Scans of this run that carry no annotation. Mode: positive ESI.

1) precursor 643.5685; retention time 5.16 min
58.0657  9
91.0546  28
212.2370  18
304.2992  100

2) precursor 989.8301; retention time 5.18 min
91.0546  26
212.2369  18
304.2993  100

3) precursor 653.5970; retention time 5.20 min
58.0657  11
91.0546  29
212.2369  19
304.2991  100

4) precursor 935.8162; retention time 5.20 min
91.0546  23
212.2370  17
304.2993  100

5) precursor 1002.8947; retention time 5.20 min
91.0546  18
212.2367  14
218.9587  7
218.9844  6
303.3203  4
304.2993  100

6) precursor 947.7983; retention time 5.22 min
91.0546  28
212.2371  19
304.2994  100

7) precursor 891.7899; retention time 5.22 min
91.0545  26
212.2371  16
213.2401  3
303.3094  5
304.2993  100

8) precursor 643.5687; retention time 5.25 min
58.0657  9
91.0546  26
212.2371  17
304.2994  100

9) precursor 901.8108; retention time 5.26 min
91.0546  23
212.2373  16
303.3354  4
304.2995  100

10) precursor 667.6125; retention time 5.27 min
58.0658  21
91.0546  57
212.2369  19
226.2526  21
303.3268  7
304.2994  98
318.3149  100

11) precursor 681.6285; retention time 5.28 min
58.0657  26
91.0546  67
212.2369  20
240.2681  21
304.2992  100
332.3304  98

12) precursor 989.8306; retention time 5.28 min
91.0546  30
212.2370  18
304.2994  100
318.3151  4
332.3311  7

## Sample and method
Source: Streptomyces sp.
MS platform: Q Exactive HF
Method: high mass range acquisition
Study: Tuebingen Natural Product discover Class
